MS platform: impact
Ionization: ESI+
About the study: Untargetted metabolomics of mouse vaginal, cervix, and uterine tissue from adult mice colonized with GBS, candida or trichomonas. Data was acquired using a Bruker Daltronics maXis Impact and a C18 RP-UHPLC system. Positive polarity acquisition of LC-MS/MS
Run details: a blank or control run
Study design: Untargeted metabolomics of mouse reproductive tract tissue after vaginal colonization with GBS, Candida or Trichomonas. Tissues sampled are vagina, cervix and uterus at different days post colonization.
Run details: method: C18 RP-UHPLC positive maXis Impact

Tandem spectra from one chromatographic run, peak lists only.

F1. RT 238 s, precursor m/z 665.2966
strong (>30%): 665.300
medium (5-30%): 622.029
weak (<5%): 385.057 475.221 663.277

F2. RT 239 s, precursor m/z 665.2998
strong (>30%): 665.298
medium (5-30%): 622.030
weak (<5%): 602.028

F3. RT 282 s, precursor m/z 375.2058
strong (>30%): 375.203
medium (5-30%): 134.058 135.064 331.212 373.192

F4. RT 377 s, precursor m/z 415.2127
strong (>30%): 133.065
medium (5-30%): 134.070 331.216 337.206
weak (<5%): 123.081 319.198

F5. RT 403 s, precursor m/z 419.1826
strong (>30%): 419.183
medium (5-30%): 146.983 221.056 321.144 371.223
weak (<5%): 322.145 331.222

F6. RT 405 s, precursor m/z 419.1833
strong (>30%): 419.184
medium (5-30%): 146.981 221.055 285.112 321.144

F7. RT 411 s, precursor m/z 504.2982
strong (>30%): 283.265
medium (5-30%): 102.093 284.266 380.312 504.298
weak (<5%): 142.084 222.040 283.199 285.272 381.321

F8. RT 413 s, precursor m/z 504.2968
strong (>30%): 283.264
medium (5-30%): 102.092 284.267 380.316 504.297
weak (<5%): 222.043 285.270

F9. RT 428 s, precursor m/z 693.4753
strong (>30%): 693.476
medium (5-30%): 184.074 288.923
weak (<5%): 216.925 220.930

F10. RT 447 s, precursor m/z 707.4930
strong (>30%): 707.491
medium (5-30%): 184.073
weak (<5%): 185.076 311.298

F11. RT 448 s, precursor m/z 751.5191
strong (>30%): 751.518
medium (5-30%): 184.074
weak (<5%): 185.077

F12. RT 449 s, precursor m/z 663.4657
strong (>30%): 663.465
weak (<5%): 184.074

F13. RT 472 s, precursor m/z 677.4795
strong (>30%): 677.484
medium (5-30%): 184.075
weak (<5%): 226.958

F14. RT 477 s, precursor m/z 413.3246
strong (>30%): 413.324
medium (5-30%): 337.204
weak (<5%): 163.014 184.076 217.109 319.191 338.212 339.223 355.219 357.236 359.253 365.235

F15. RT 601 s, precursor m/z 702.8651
strong (>30%): 226.952
medium (5-30%): 158.965 227.954 265.967 294.937 362.927 430.914
weak (<5%): 90.976 197.977

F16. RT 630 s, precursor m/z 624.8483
strong (>30%): 622.029
medium (5-30%): 540.006 623.033
weak (<5%): 216.923 226.953 393.970 413.977 455.992 475.993 477.988 541.010 558.018

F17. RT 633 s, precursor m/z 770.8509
strong (>30%): 226.952
medium (5-30%): 158.965 195.004 265.964 362.927 430.913
weak (<5%): 90.977 184.075 216.928 227.952 294.939 709.514 768.470 768.591

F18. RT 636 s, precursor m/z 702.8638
strong (>30%): 226.952
medium (5-30%): 129.990 158.966 265.964 294.938 362.930 430.916
weak (<5%): 90.978 216.922 227.956 228.955

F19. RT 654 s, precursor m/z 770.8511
strong (>30%): 226.952
medium (5-30%): 158.965 195.002 265.961 294.939 362.927 430.915
weak (<5%): 90.977 129.987 216.926 226.895 227.959 228.955 401.940 768.592

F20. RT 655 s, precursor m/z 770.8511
strong (>30%): 226.952
medium (5-30%): 90.978 129.988 158.965 195.004 265.961 294.941 362.925 430.916
weak (<5%): 197.971 227.952 243.947 709.510 768.586

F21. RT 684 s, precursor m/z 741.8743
strong (>30%): 226.952 265.963
medium (5-30%): 90.977 129.989 158.966 197.975 218.921 227.956 294.941 362.927 401.938 469.923
weak (<5%): 184.074

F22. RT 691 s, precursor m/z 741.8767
strong (>30%): 129.988 226.952 265.963
medium (5-30%): 90.977 158.965 197.977 200.955 227.958 266.966 362.926 401.934
weak (<5%): 267.967 333.948

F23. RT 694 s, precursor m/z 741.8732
strong (>30%): 158.965 226.952 265.962
medium (5-30%): 90.978 129.987 197.976 227.958 266.968 333.946 362.926 363.929 401.934 430.916

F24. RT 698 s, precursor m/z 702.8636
strong (>30%): 226.952
medium (5-30%): 90.977 158.964 265.964 294.940 362.926 430.913
weak (<5%): 129.987 159.967 227.955 228.953 363.927 431.913

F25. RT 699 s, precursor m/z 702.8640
strong (>30%): 226.952
medium (5-30%): 90.977 158.964 362.928 430.913
weak (<5%): 129.989 227.955 228.957 265.964 294.936

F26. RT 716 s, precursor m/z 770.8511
strong (>30%): 226.952
medium (5-30%): 90.977 158.965 265.963 294.940 362.927 430.916
weak (<5%): 129.986 195.003 227.956 363.930 431.914 498.898 566.899

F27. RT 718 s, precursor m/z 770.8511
strong (>30%): 226.952
medium (5-30%): 158.965 265.963 294.939 362.926 430.914
weak (<5%): 90.976 129.988 195.006 197.977 227.953 228.955 363.931 401.940 469.932 498.901

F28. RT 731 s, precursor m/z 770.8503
strong (>30%): 226.952
medium (5-30%): 158.965 294.940 362.927 430.915 709.516 768.590
weak (<5%): 90.976 146.982 184.074 195.003 227.957 228.956 363.930 498.900 563.539 566.886 577.519 710.516 711.516

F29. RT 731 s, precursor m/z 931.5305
strong (>30%): 286.990 931.533
medium (5-30%): 158.965 226.953 287.993 305.001 362.929 456.840 524.828 793.503 929.516
weak (<5%): 198.976 294.942 320.862 352.892 388.845 420.887 430.915 485.204 498.901 566.884 592.806 625.276 660.804 794.497 794.602 801.550 860.615

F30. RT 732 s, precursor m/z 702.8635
strong (>30%): 226.952
medium (5-30%): 90.977 158.965 362.927 430.915
weak (<5%): 227.956 228.957 294.938
